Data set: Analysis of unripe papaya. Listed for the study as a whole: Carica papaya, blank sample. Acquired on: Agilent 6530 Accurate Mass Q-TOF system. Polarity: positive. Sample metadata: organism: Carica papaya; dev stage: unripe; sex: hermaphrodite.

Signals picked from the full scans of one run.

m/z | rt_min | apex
223.064 | 23.10 | 1.9e3
217.107 | 23.14 | 1.3e3
163.075 | 23.17 | 1.2e3
223.062 | 23.20 | 1.9e3
182.980 | 23.21 | 1.3e3
109.944 | 23.21 | 1.1e3
140.956 | 23.21 | 1.4e3
217.107 | 23.21 | 1.4e3
87.925 | 23.22 | 1.3e3
101.071 | 23.22 | 1.2e3
128.952 | 23.24 | 1.2e3
182.977 | 23.27 | 1.3e3
113.962 | 23.29 | 1.5e3
239.127 | 23.29 | 1.2e3
101.074 | 23.29 | 1.2e3
182.980 | 23.32 | 1.5e3
101.069 | 23.32 | 1.3e3
98.964 | 23.33 | 1.2e3
223.064 | 23.36 | 1.7e3
113.963 | 23.37 | 1.4e3
158.001 | 23.37 | 1.1e3
182.981 | 23.38 | 1.5e3
924.015 | 23.38 | 2.5e3
121.139 | 23.40 | 2.1e3
238.180 | 23.40 | 1.4e3
122.053 | 23.42 | 3.0e3
140.954 | 23.42 | 1.8e3
223.065 | 23.43 | 1.9e3
223.062 | 23.44 | 1.8e3
217.107 | 23.47 | 1.5e3
214.180 | 23.49 | 1.6e3
239.130 | 23.49 | 1.5e3
279.217 | 23.53 | 1.2e3
101.071 | 23.55 | 1.1e3
87.925 | 23.56 | 1.3e3
182.979 | 23.58 | 1.5e3
101.073 | 23.61 | 1.2e3
238.181 | 23.62 | 1.4e3
239.133 | 23.63 | 1.2e3
115.111 | 23.64 | 2.3e3
59.051 | 23.64 | 2.8e3
223.063 | 23.65 | 1.9e3
238.181 | 23.70 | 1.4e3
101.071 | 23.70 | 1.3e3
239.128 | 23.71 | 2.4e3
924.014 | 23.72 | 2.5e3
121.139 | 23.72 | 2.3e3
182.979 | 23.73 | 2.1e3
279.214 | 23.76 | 1.2e3
217.107 | 23.76 | 1.6e3
279.218 | 23.76 | 1.5e3
694.141 | 23.78 | 1.4e3
182.980 | 23.81 | 1.4e3
140.955 | 23.83 | 1.8e3
299.182 | 23.84 | 1.3e3
221.140 | 23.84 | 1.4e3
59.055 | 23.85 | 1.2e3
115.076 | 23.86 | 2.7e3
101.071 | 23.90 | 1.4e3
492.350 | 23.90 | 2.1e3
223.064 | 23.91 | 1.9e3
163.038 | 23.94 | 2.5e3
182.977 | 23.97 | 1.4e3
87.925 | 23.97 | 1.3e3
157.998 | 23.98 | 1.2e3
140.953 | 23.98 | 1.6e3
163.131 | 24.01 | 2.3e3
217.107 | 24.03 | 1.9e3
59.053 | 24.03 | 1.3e3
694.140 | 24.05 | 1.4e3
238.180 | 24.06 | 1.2e3
277.082 | 24.07 | 1.4e3
262.114 | 24.08 | 3.0e3
313.161 | 24.09 | 2.1e3
217.108 | 24.09 | 1.6e3
291.180 | 24.10 | 2.0e3
182.979 | 24.11 | 1.6e3
182.976 | 24.13 | 1.6e3
140.955 | 24.14 | 1.6e3
924.015 | 24.16 | 2.4e3
109.944 | 24.16 | 1.2e3
284.186 | 24.18 | 1.2e3
77.039 | 24.20 | 1.6e3
277.086 | 24.21 | 1.3e3
924.015 | 24.23 | 2.3e3
77.502 | 24.23 | 1.2e3
223.063 | 24.25 | 2.0e3
140.953 | 24.32 | 1.4e3
182.978 | 24.32 | 1.4e3
182.976 | 24.36 | 1.3e3
101.071 | 24.39 | 1.7e3
223.061 | 24.40 | 1.8e3
256.153 | 24.40 | 1.4e3
329.023 | 24.42 | 1.4e3
77.039 | 24.43 | 2.9e3
123.044 | 24.44 | 2.0e3
263.115 | 24.44 | 1.2e3
182.980 | 24.49 | 1.4e3
284.187 | 24.50 | 1.5e3
287.220 | 24.51 | 1.4e3
101.071 | 24.52 | 1.5e3
238.180 | 24.52 | 1.2e3
227.126 | 24.56 | 2.6e3
252.160 | 24.56 | 1.8e3
163.127 | 24.56 | 2.8e3
199.179 | 24.56 | 1.7e3
206.147 | 24.57 | 2.7e3
164.079 | 24.57 | 1.4e3
223.064 | 24.58 | 1.8e3
101.071 | 24.60 | 1.8e3
87.925 | 24.61 | 1.2e3
163.128 | 24.64 | 2.3e3
924.014 | 24.66 | 2.1e3
113.963 | 24.66 | 1.4e3
223.063 | 24.69 | 1.9e3
105.034 | 24.70 | 1.2e3
182.980 | 24.76 | 1.6e3
163.130 | 24.78 | 2.3e3
87.925 | 24.81 | 1.2e3
114.091 | 24.81 | 1.2e3
97.968 | 24.82 | 2.5e3
113.963 | 24.83 | 1.1e3
924.015 | 24.85 | 2.3e3
182.978 | 24.86 | 1.7e3
131.929 | 24.86 | 1.6e3
77.502 | 24.87 | 1.2e3
182.976 | 24.88 | 1.3e3
205.144 | 24.88 | 1.4e3
193.156 | 24.88 | 1.3e3
140.955 | 24.91 | 1.6e3
175.147 | 24.91 | 1.2e3
113.964 | 24.91 | 1.2e3
223.064 | 24.91 | 2.0e3
111.984 | 24.92 | 1.1e3
694.140 | 24.94 | 1.2e3
924.014 | 24.95 | 2.1e3
182.981 | 24.95 | 1.4e3
109.944 | 25.04 | 1.3e3
408.307 | 25.06 | 1.2e3
318.300 | 25.13 | 1.3e3
237.112 | 25.13 | 2.4e3
113.963 | 25.13 | 1.2e3
182.978 | 25.15 | 1.6e3
158.967 | 25.16 | 3.0e3
181.972 | 25.16 | 1.5e3
140.956 | 25.17 | 1.3e3
213.997 | 25.19 | 1.2e3
290.268 | 25.20 | 1.5e3
59.057 | 25.23 | 1.2e3
163.130 | 25.25 | 2.0e3
124.964 | 25.26 | 1.1e3
181.121 | 25.27 | 1.5e3
130.159 | 25.28 | 1.2e3
182.979 | 25.30 | 1.6e3
158.154 | 25.32 | 1.2e3
205.144 | 25.33 | 1.2e3
140.957 | 25.34 | 1.2e3
223.063 | 25.38 | 2.2e3
694.141 | 25.40 | 1.2e3
924.014 | 25.44 | 2.1e3
288.288 | 25.48 | 1.2e3
259.094 | 25.48 | 2.3e3
59.054 | 25.48 | 1.6e3
254.138 | 25.49 | 1.6e3
238.179 | 25.49 | 1.2e3
249.204 | 25.55 | 1.4e3
163.131 | 25.57 | 2.2e3
272.256 | 25.59 | 1.6e3
924.019 | 25.59 | 2.1e3
182.980 | 25.63 | 1.6e3
182.978 | 25.69 | 1.6e3
140.956 | 25.69 | 1.3e3
238.182 | 25.71 | 1.1e3
924.015 | 25.74 | 2.1e3
182.975 | 25.74 | 1.2e3
140.953 | 25.75 | 1.2e3
182.979 | 25.76 | 1.7e3
288.289 | 25.79 | 2.1e3
924.014 | 25.80 | 2.1e3
228.195 | 25.81 | 2.1e3
140.957 | 25.84 | 1.3e3
302.269 | 25.85 | 1.3e3
140.952 | 25.87 | 1.2e3
59.058 | 25.87 | 1.3e3
163.128 | 25.88 | 1.5e3
121.168 | 25.89 | 1.2e3
158.967 | 25.93 | 3.0e3
113.963 | 25.93 | 1.4e3
694.141 | 25.98 | 1.2e3
59.057 | 25.98 | 1.2e3
924.014 | 26.04 | 2.1e3
72.937 | 26.05 | 1.1e3
140.955 | 26.06 | 1.5e3
182.975 | 26.10 | 1.2e3
59.056 | 26.11 | 1.2e3
178.120 | 26.20 | 1.2e3
59.057 | 26.20 | 1.2e3
425.136 | 26.21 | 1.5e3
409.161 | 26.21 | 2.3e3
432.237 | 26.22 | 3.0e3
418.222 | 26.23 | 1.6e3
114.091 | 26.23 | 1.2e3
105.069 | 26.23 | 1.6e3
267.123 | 26.24 | 1.3e3
182.977 | 26.24 | 1.3e3
59.059 | 26.25 | 1.5e3
140.956 | 26.26 | 1.2e3
214.250 | 26.29 | 1.6e3
158.155 | 26.29 | 1.2e3
130.159 | 26.31 | 1.2e3
274.271 | 26.33 | 1.2e3
219.174 | 26.34 | 1.2e3
163.131 | 26.36 | 1.9e3
87.925 | 26.37 | 1.2e3
172.169 | 26.39 | 1.6e3
239.128 | 26.40 | 2.9e3
158.966 | 26.41 | 2.7e3
182.975 | 26.41 | 1.4e3
217.107 | 26.43 | 2.9e3
231.249 | 26.52 | 1.4e3
182.974 | 26.52 | 1.4e3
182.979 | 26.52 | 1.5e3
113.963 | 26.54 | 1.3e3
185.094 | 26.56 | 1.2e3
182.977 | 26.57 | 1.5e3
228.196 | 26.64 | 1.5e3
748.037 | 26.65 | 1.2e3
140.957 | 26.65 | 1.1e3
121.139 | 26.66 | 2.8e3
274.274 | 26.70 | 1.2e3
694.140 | 26.70 | 1.4e3
130.159 | 26.74 | 1.2e3
114.091 | 26.75 | 1.4e3
158.968 | 26.78 | 2.9e3
228.195 | 26.79 | 1.7e3
59.056 | 26.80 | 1.5e3
265.103 | 26.81 | 2.1e3
124.964 | 26.81 | 1.2e3
228.193 | 26.84 | 1.3e3
330.263 | 26.86 | 2.0e3
109.943 | 26.87 | 1.2e3
163.129 | 26.88 | 1.7e3
158.153 | 26.89 | 1.3e3
182.972 | 26.93 | 1.4e3
274.274 | 26.93 | 1.2e3
158.082 | 26.93 | 1.2e3
182.980 | 26.95 | 1.3e3
924.015 | 26.97 | 2.0e3
59.056 | 26.99 | 1.3e3
121.139 | 27.01 | 2.7e3
182.973 | 27.01 | 1.4e3
182.977 | 27.01 | 1.3e3
163.131 | 27.06 | 2.1e3
223.095 | 27.06 | 2.1e3
59.059 | 27.07 | 1.5e3
228.196 | 27.11 | 1.4e3
182.977 | 27.11 | 1.4e3
109.946 | 27.12 | 1.2e3
59.057 | 27.17 | 1.5e3
182.976 | 27.28 | 1.5e3
230.247 | 27.28 | 1.7e3
694.141 | 27.29 | 1.2e3
98.982 | 27.30 | 1.9e3
113.962 | 27.31 | 1.3e3
331.002 | 27.32 | 2.2e3
59.058 | 27.32 | 1.4e3
182.972 | 27.33 | 1.2e3
130.159 | 27.37 | 1.2e3
182.976 | 27.37 | 1.2e3
258.277 | 27.38 | 2.3e3
258.280 | 27.38 | 2.1e3
182.973 | 27.43 | 1.3e3
140.956 | 27.45 | 1.4e3
59.058 | 27.45 | 1.4e3
185.105 | 27.46 | 1.2e3
228.195 | 27.47 | 1.5e3
158.080 | 27.47 | 1.4e3
239.128 | 27.47 | 2.9e3
230.247 | 27.48 | 1.8e3
217.143 | 27.48 | 1.5e3
163.130 | 27.50 | 1.7e3
252.123 | 27.54 | 1.2e3
322.220 | 27.57 | 2.2e3
322.223 | 27.59 | 2.5e3
140.955 | 27.60 | 1.1e3
182.978 | 27.61 | 1.6e3
694.137 | 27.61 | 1.2e3
59.058 | 27.62 | 1.3e3
256.227 | 27.62 | 1.3e3
182.974 | 27.64 | 1.4e3
107.071 | 27.68 | 2.0e3
219.195 | 27.69 | 2.4e3
182.973 | 27.70 | 1.3e3
297.079 | 27.72 | 1.4e3
347.168 | 27.72 | 1.2e3
121.139 | 27.75 | 2.9e3
924.015 | 27.75 | 2.3e3
274.273 | 27.76 | 1.1e3
163.131 | 27.78 | 1.7e3
182.975 | 27.79 | 1.5e3
434.242 | 27.82 | 1.2e3
446.253 | 27.83 | 2.8e3
158.968 | 27.84 | 2.7e3
281.139 | 27.84 | 1.4e3
453.166 | 27.85 | 2.1e3
461.274 | 27.85 | 1.4e3
119.085 | 27.86 | 2.0e3
182.973 | 27.87 | 1.3e3
182.978 | 27.88 | 1.3e3
924.014 | 27.97 | 2.1e3
158.966 | 27.97 | 2.1e3
239.132 | 27.98 | 2.2e3
228.196 | 27.98 | 1.6e3
182.976 | 28.00 | 1.2e3
158.080 | 28.03 | 1.4e3
131.930 | 28.03 | 1.2e3
415.210 | 28.05 | 1.3e3
69.070 | 28.06 | 1.8e3
113.963 | 28.07 | 1.1e3
199.168 | 28.08 | 2.7e3
239.133 | 28.13 | 2.5e3
59.058 | 28.13 | 1.6e3
694.140 | 28.13 | 1.1e3
520.341 | 28.17 | 1.5e3
158.081 | 28.19 | 1.2e3
182.976 | 28.20 | 1.3e3
230.244 | 28.21 | 1.3e3
244.226 | 28.23 | 2.2e3
158.081 | 28.26 | 1.3e3
158.970 | 28.26 | 1.9e3
182.972 | 28.27 | 1.3e3
274.271 | 28.28 | 1.2e3
158.083 | 28.31 | 1.3e3
102.091 | 28.31 | 1.2e3
158.967 | 28.32 | 2.3e3
163.132 | 28.33 | 1.4e3
158.079 | 28.34 | 1.3e3
182.975 | 28.36 | 1.2e3
185.095 | 28.42 | 1.3e3
694.141 | 28.44 | 1.3e3
924.015 | 28.44 | 2.0e3
163.131 | 28.47 | 1.8e3
103.955 | 28.49 | 1.4e3
185.097 | 28.57 | 1.2e3
532.349 | 28.57 | 1.2e3
182.975 | 28.59 | 1.3e3
694.141 | 28.65 | 1.4e3
158.080 | 28.66 | 1.4e3
230.246 | 28.67 | 1.9e3
129.126 | 28.67 | 1.6e3
228.195 | 28.69 | 1.7e3
227.168 | 28.69 | 1.3e3
129.128 | 28.70 | 1.9e3
158.970 | 28.73 | 1.9e3
59.058 | 28.73 | 1.7e3
258.278 | 28.73 | 1.5e3
182.976 | 28.74 | 1.3e3
415.211 | 28.79 | 2.8e3
258.275 | 28.79 | 1.5e3
59.060 | 28.81 | 1.6e3
182.968 | 28.81 | 1.2e3
185.093 | 28.82 | 1.4e3
924.014 | 28.83 | 2.3e3
149.026 | 28.83 | 1.2e3
182.973 | 28.85 | 1.3e3
97.968 | 28.85 | 1.6e3
454.292 | 28.85 | 1.3e3
237.114 | 28.86 | 1.8e3
131.930 | 28.86 | 1.3e3
218.211 | 28.87 | 1.1e3
163.129 | 28.88 | 1.8e3
924.014 | 28.90 | 2.1e3
158.080 | 28.90 | 1.3e3
130.158 | 28.94 | 1.6e3
496.339 | 28.95 | 3.1e3
185.096 | 28.96 | 1.4e3
163.131 | 28.99 | 1.5e3
228.193 | 28.99 | 1.3e3
230.248 | 29.00 | 1.5e3
167.070 | 29.02 | 2.3e3
158.967 | 29.03 | 2.1e3
274.273 | 29.04 | 1.2e3
215.164 | 29.05 | 2.1e3
163.130 | 29.08 | 1.8e3
302.230 | 29.11 | 1.1e3
185.100 | 29.13 | 1.2e3
230.247 | 29.15 | 1.5e3
302.231 | 29.16 | 1.2e3
239.130 | 29.18 | 2.3e3
130.159 | 29.19 | 1.6e3
185.095 | 29.22 | 1.5e3
158.969 | 29.22 | 2.0e3
694.139 | 29.22 | 1.7e3
199.168 | 29.23 | 1.6e3
158.153 | 29.23 | 1.5e3
158.081 | 29.23 | 1.7e3
223.065 | 29.28 | 1.2e3
237.183 | 29.28 | 1.5e3
302.231 | 29.29 | 1.2e3
297.081 | 29.30 | 1.5e3
